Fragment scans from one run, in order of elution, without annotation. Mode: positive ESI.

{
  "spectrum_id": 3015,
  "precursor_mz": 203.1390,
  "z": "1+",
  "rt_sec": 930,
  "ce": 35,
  "data": {"86.0387": 4, "89.0399": 4, "106.9527": 4, "130.0997": 4, "132.0715": 100, "133.0401": 12, "146.9803": 9, "157.0466": 41, "158.0767": 3, "163.1237": 4, "174.8818": 12, "184.9383": 25}
}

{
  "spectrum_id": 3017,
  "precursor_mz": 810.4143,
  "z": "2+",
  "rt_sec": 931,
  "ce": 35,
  "data": {"666.1385": 15, "679.8482": 30, "680.6368": 29, "722.6354": 12, "728.0117": 4, "736.6136": 100, "737.5557": 16, "788.0945": 15, "793.5851": 6, "801.7549": 11, "994.3940": 4, "1065.4558": 8, "1066.5508": 4, "1164.4508": 20, "1165.4678": 11, "1166.4727": 3, "1221.4552": 8, "1222.4672": 5}
}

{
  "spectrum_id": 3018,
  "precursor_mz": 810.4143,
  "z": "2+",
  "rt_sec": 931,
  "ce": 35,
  "data": {"666.1537": 13, "680.0964": 47, "681.0424": 10, "722.5998": 11, "723.6212": 3, "727.9453": 3, "736.6163": 100, "737.5560": 19, "787.8366": 7, "788.5526": 11, "793.1780": 5, "794.1018": 3, "801.8564": 26, "802.5735": 5, "994.3211": 4, "1065.4512": 8, "1066.4724": 3, "1164.5425": 17, "1165.4702": 11, "1166.4578": 4, "1221.4690": 6, "1222.5229": 5}
}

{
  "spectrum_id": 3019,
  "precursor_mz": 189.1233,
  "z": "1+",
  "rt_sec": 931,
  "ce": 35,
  "data": {"132.0906": 48, "171.0511": 100}
}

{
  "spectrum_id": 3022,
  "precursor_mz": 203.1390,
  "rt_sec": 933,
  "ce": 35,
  "data": {"88.9700": 8, "107.0153": 11, "130.0159": 9, "131.0368": 17, "132.0955": 100, "132.9962": 19, "147.0042": 19, "157.0433": 46, "158.1046": 6, "162.9071": 9, "174.9133": 24, "184.1631": 6, "185.0530": 22, "186.0950": 4}
}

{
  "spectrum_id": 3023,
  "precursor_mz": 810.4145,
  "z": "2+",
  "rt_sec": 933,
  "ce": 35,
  "data": {"308.2482": 4, "439.1880": 3, "456.2075": 4, "555.3451": 3, "666.0981": 19, "667.1342": 5, "679.8452": 51, "680.5748": 43, "681.4981": 4, "722.5855": 21, "723.5900": 5, "727.8687": 6, "736.3583": 90, "737.1368": 100, "787.8302": 14, "788.6568": 18, "793.1487": 8, "794.0064": 7, "801.5608": 16, "802.1788": 32, "994.3936": 6, "995.4529": 3, "1065.3950": 12, "1066.4031": 7, "1164.4570": 32, "1165.4734": 19, "1166.4640": 6, "1221.5211": 12, "1222.5028": 6, "1223.5248": 4}
}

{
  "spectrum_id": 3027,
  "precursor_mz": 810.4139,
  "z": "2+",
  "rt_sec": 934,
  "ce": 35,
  "data": {"666.0726": 11, "667.0499": 4, "679.8852": 29, "680.6818": 30, "722.4812": 9, "723.3422": 7, "727.7242": 4, "736.6093": 100, "737.5687": 18, "788.0930": 16, "788.9422": 3, "793.2164": 5, "801.9260": 26, "994.4483": 5, "1065.5376": 8, "1066.5898": 3, "1164.4237": 19, "1165.4619": 11, "1166.4998": 4, "1221.4851": 8, "1222.5195": 5}
}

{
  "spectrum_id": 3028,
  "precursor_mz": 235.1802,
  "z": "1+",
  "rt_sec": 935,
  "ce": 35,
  "data": {"86.0625": 100, "87.0258": 6}
}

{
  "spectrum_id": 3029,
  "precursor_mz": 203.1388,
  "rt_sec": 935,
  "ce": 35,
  "data": {"79.0694": 4, "89.0329": 18, "106.9896": 25, "130.9651": 42, "132.0781": 100, "133.0180": 40, "147.0209": 48, "157.0414": 61, "174.9322": 60, "185.0825": 29}
}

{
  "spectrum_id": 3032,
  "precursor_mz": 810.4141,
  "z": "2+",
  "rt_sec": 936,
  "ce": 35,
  "data": {"666.1436": 14, "679.8030": 26, "680.4157": 20, "681.0533": 8, "722.6255": 11, "727.7434": 4, "736.6078": 100, "737.5688": 17, "787.8682": 8, "788.4862": 11, "793.5276": 5, "801.4088": 3, "802.0714": 9, "994.4131": 3, "1065.4796": 7, "1066.4932": 4, "1164.4777": 17, "1165.5199": 12, "1166.4753": 4, "1221.4580": 8, "1222.5530": 5}
}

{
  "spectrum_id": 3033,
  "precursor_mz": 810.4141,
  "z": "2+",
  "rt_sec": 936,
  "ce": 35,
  "data": {"308.2019": 6, "439.0045": 4, "456.1561": 5, "538.3529": 3, "666.0683": 20, "667.0444": 6, "680.0650": 81, "680.8729": 25, "681.5357": 6, "722.6751": 26, "723.7334": 5, "727.8452": 6, "736.3034": 100, "736.9290": 93, "737.5652": 40, "787.8659": 17, "788.6893": 16, "793.2322": 15, "794.1490": 7, "801.8081": 46, "802.6268": 12, "994.3787": 11, "1065.4568": 16, "1066.5256": 11, "1164.4902": 37, "1165.4686": 21, "1166.5474": 8, "1221.5695": 15, "1222.5790": 9, "1223.6130": 5, "1358.5992": 3}
}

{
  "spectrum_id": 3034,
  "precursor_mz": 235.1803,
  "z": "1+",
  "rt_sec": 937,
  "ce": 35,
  "data": {"86.0892": 100, "166.0627": 4}
}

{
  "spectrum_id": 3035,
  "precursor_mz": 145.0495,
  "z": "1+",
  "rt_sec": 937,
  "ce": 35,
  "data": {"74.9836": 7, "98.9903": 28, "103.9642": 3, "126.9972": 100}
}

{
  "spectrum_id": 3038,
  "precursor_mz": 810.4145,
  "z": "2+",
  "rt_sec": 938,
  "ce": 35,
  "data": {"308.1683": 6, "439.4062": 4, "456.2571": 4, "538.1700": 5, "555.3387": 3, "665.7993": 12, "666.5095": 14, "671.5294": 3, "679.8059": 49, "680.5078": 51, "681.4764": 7, "722.6063": 22, "723.5847": 4, "727.7660": 4, "736.3347": 100, "737.0518": 88, "738.1132": 6, "788.0425": 32, "788.9901": 7, "793.1934": 7, "794.0730": 7, "801.7061": 24, "802.4357": 5, "994.4645": 8, "995.5088": 4, "1065.3826": 12, "1066.4534": 8, "1164.4427": 40, "1165.5354": 19, "1166.4795": 8, "1221.6160": 13, "1222.5801": 10, "1223.6045": 4}
}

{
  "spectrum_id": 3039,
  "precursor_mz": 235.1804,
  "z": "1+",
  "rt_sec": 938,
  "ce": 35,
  "data": {"86.0341": 100, "87.1220": 6, "166.1226": 4}
}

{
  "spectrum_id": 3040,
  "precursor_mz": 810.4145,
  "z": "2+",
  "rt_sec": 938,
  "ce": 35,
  "data": {"308.1148": 5, "456.3275": 3, "538.2749": 4, "666.1372": 19, "667.2219": 4, "679.8024": 42, "680.5475": 48, "681.6761": 6, "722.3338": 10, "723.1234": 12, "727.6232": 5, "736.3552": 100, "737.0524": 98, "738.1169": 7, "788.0690": 26, "789.1745": 5, "793.1805": 5, "793.9310": 4, "801.8251": 52, "802.6136": 11, "994.4665": 6, "995.3936": 4, "1065.3872": 12, "1066.3914": 7, "1164.4639": 29, "1165.4818": 17, "1166.4351": 6, "1221.5958": 15, "1222.5237": 8, "1358.6266": 3}
}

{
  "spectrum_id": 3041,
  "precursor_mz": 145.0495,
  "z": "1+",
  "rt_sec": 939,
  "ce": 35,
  "data": {"75.0325": 6, "98.9994": 30, "104.0700": 3, "126.9622": 100}
}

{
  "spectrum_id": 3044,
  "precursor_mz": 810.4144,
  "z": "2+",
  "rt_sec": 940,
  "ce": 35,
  "data": {"666.1407": 12, "680.0450": 44, "681.0333": 11, "722.6317": 12, "723.6098": 3, "728.0765": 4, "736.5981": 100, "737.6096": 20, "788.1075": 17, "789.1490": 3, "793.2202": 5, "794.2670": 3, "801.5137": 6, "802.1566": 22, "994.4385": 4, "1065.4397": 8, "1066.5002": 4, "1164.4520": 19, "1165.4807": 12, "1166.5227": 3, "1221.4447": 6, "1222.5085": 5}
}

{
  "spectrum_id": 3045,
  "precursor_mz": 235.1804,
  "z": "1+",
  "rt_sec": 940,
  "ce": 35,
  "data": {"86.0629": 100, "87.0448": 6, "166.0967": 3}
}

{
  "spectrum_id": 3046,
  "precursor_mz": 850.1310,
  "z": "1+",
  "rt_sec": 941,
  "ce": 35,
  "data": {"463.1443": 15, "480.9262": 29, "498.9979": 13, "764.7789": 6, "782.9362": 100, "800.1009": 8, "800.9403": 19, "809.0475": 4, "814.0899": 8, "814.7960": 9, "817.0444": 8, "817.7322": 24}
}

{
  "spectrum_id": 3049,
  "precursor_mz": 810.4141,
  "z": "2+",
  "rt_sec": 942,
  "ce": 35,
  "data": {"308.2053": 4, "456.1873": 4, "666.1058": 22, "666.9762": 6, "679.8867": 50, "680.5257": 43, "681.4736": 5, "722.3402": 11, "723.1422": 14, "728.1782": 7, "736.3644": 100, "737.1153": 93, "788.0703": 23, "789.0048": 7, "793.1425": 11, "794.0746": 7, "801.2794": 4, "801.9583": 16, "994.4427": 6, "1065.4683": 12, "1066.4796": 8, "1164.4490": 31, "1165.5226": 19, "1166.5374": 6, "1221.4714": 14, "1222.5244": 11, "1223.6028": 3}
}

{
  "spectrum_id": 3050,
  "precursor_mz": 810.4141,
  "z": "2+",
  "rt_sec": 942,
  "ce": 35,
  "data": {"665.7545": 7, "666.5284": 8, "679.8262": 26, "680.5081": 30, "681.4710": 4, "722.6497": 12, "728.1537": 5, "736.6403": 100, "737.6699": 17, "788.0690": 15, "788.9400": 3, "793.1274": 4, "793.9684": 4, "801.8491": 25, "802.6011": 5, "994.3930": 4, "1065.5327": 9, "1066.5017": 4, "1164.4426": 19, "1165.4866": 12, "1166.4915": 5, "1221.5505": 7, "1222.5186": 5}
}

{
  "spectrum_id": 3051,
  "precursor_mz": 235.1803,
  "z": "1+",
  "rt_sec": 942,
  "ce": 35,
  "data": {"86.0423": 100, "87.0434": 6}
}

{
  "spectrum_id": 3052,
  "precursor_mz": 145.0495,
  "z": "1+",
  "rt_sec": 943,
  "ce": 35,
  "data": {"74.9580": 8, "99.0120": 29, "104.0654": 4, "126.9942": 100}
}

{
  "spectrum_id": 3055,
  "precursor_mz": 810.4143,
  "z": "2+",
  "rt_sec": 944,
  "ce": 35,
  "data": {"665.7952": 7, "666.5814": 7, "680.0668": 52, "681.0868": 9, "722.6102": 11, "727.6315": 4, "736.5911": 100, "737.5845": 14, "788.0569": 17, "793.5881": 6, "801.3548": 3, "801.9859": 10, "994.4323": 4, "1065.4414": 8, "1066.5225": 4, "1164.5007": 17, "1165.4814": 11, "1166.5020": 4, "1221.5209": 9, "1222.5432": 5}
}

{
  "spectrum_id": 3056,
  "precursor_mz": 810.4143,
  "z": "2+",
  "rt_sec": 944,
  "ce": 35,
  "data": {"456.2172": 3, "666.0579": 12, "667.1284": 4, "680.0916": 53, "681.1323": 11, "722.6519": 11, "723.6296": 4, "736.6105": 100, "737.4148": 18, "738.0447": 5, "788.1050": 15, "789.0929": 5, "793.1736": 5, "794.0473": 4, "801.8254": 22, "802.5519": 7, "994.5534": 4, "1065.4523": 8, "1066.5308": 5, "1164.4343": 19, "1165.5361": 12, "1166.4771": 4, "1221.5219": 8, "1222.5513": 5}
}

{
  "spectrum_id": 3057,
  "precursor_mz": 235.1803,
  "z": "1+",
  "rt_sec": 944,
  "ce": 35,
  "data": {"86.0418": 100, "87.0643": 6}
}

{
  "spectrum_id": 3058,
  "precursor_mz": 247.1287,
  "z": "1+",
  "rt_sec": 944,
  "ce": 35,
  "data": {"132.1227": 8, "183.0711": 9, "187.0329": 5, "201.1100": 48, "210.8417": 21, "212.0536": 12, "229.0287": 100}
}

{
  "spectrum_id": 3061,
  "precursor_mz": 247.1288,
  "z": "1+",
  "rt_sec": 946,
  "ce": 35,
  "data": {"132.0500": 14, "183.0320": 12, "187.1455": 7, "201.1323": 55, "202.1607": 4, "210.8521": 23, "212.0734": 17, "228.9849": 100, "230.1015": 9}
}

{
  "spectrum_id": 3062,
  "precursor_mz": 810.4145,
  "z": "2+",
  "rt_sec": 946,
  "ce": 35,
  "data": {"308.2458": 5, "439.1797": 3, "456.2692": 4, "665.8036": 12, "666.5130": 16, "679.8509": 39, "680.5160": 47, "681.5344": 7, "722.3568": 11, "722.9656": 10, "723.5982": 6, "727.8168": 4, "736.3654": 100, "737.1390": 90, "788.0519": 26, "789.1555": 9, "793.0472": 7, "793.9940": 6, "801.3361": 6, "801.9695": 43, "994.4003": 5, "995.4608": 3, "1065.4772": 14, "1066.5005": 8, "1164.4423": 29, "1165.4904": 17, "1166.4969": 6, "1221.4906": 12, "1222.4824": 8, "1223.5702": 3}
}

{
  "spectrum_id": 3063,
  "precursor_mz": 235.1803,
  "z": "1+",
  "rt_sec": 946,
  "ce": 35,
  "data": {"86.0521": 100, "87.0830": 52, "151.0150": 4, "166.0521": 37}
}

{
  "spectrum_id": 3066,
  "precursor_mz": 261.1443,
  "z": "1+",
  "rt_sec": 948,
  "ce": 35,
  "data": {"243.0968": 100}
}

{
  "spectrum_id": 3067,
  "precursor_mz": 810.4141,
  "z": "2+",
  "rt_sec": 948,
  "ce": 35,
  "data": {"308.2328": 5, "439.2527": 3, "456.2197": 4, "555.2856": 3, "666.1791": 21, "667.1321": 4, "680.0922": 80, "680.9052": 12, "681.5288": 7, "722.4034": 13, "723.2608": 12, "727.6646": 6, "736.3273": 91, "737.0847": 100, "738.0175": 8, "787.9881": 14, "788.6093": 13, "792.7112": 5, "793.6365": 11, "794.7739": 3, "801.3715": 8, "802.1877": 46, "994.4029": 6, "1065.4155": 11, "1066.4535": 7, "1164.4152": 28, "1165.5052": 16, "1166.4943": 7, "1221.4462": 12, "1222.4735": 7, "1223.6165": 4}
}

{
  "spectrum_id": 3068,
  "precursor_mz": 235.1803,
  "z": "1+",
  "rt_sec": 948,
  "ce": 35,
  "data": {"86.0815": 100, "87.0564": 44, "151.0217": 4, "166.0691": 34}
}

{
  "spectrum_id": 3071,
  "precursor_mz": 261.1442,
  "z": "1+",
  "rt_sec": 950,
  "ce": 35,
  "data": {"243.0880": 100}
}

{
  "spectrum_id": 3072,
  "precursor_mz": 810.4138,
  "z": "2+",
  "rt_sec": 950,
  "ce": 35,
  "data": {"665.7432": 4, "666.3637": 6, "679.8229": 25, "680.5955": 31, "722.6414": 13, "727.5965": 3, "736.5948": 100, "737.5646": 24, "788.1085": 17, "793.3174": 6, "801.7839": 27, "802.4649": 8, "994.4038": 4, "1065.4786": 8, "1066.4879": 3, "1164.4542": 16, "1165.4850": 10, "1166.5430": 4, "1221.4442": 7, "1222.4529": 4}
}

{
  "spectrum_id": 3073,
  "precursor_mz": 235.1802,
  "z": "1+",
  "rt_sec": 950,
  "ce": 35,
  "data": {"86.0451": 100, "87.0808": 49, "151.0426": 4, "166.0811": 37}
}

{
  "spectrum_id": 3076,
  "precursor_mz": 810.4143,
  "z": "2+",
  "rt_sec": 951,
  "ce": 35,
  "data": {"308.2437": 4, "439.2025": 4, "456.3271": 4, "538.3256": 4, "666.0731": 19, "667.0106": 5, "671.5284": 3, "679.7732": 42, "680.5150": 48, "681.5635": 8, "722.3546": 10, "723.1252": 10, "727.8620": 6, "728.6465": 4, "736.3787": 100, "737.0617": 94, "738.1066": 8, "780.4239": 3, "787.7886": 13, "788.5474": 17, "789.6119": 3, "793.5983": 9, "794.4499": 4, "801.3972": 8, "802.0333": 38, "994.4090": 7, "995.4100": 3, "1065.4614": 14, "1066.5259": 6, "1164.3983": 28, "1165.5112": 20, "1166.5366": 7, "1221.4421": 12, "1222.5228": 9}
}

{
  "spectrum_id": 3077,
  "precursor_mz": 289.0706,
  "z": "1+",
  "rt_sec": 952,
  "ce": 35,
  "data": {"111.0831": 4, "123.0688": 15, "127.0105": 29, "135.0245": 78, "136.1263": 5, "139.0265": 49, "151.0309": 57, "162.8628": 47, "171.1655": 3, "179.1123": 14, "247.1372": 4, "259.0285": 12, "261.0680": 94, "262.1733": 9, "271.0157": 100, "272.2004": 4}
}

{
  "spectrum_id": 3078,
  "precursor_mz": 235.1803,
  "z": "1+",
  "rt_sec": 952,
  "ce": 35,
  "data": {"86.1053": 100, "87.0835": 52, "151.0455": 5, "166.0943": 34}
}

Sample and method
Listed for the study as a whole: Jatropha curcas, blank sample
Instrument: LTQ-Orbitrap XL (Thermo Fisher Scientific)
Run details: dev stage: stage 2; isolate: KDRI2022_SE15_JC0002; tissue: fruit; organism: Jatropha curcas
Dataset: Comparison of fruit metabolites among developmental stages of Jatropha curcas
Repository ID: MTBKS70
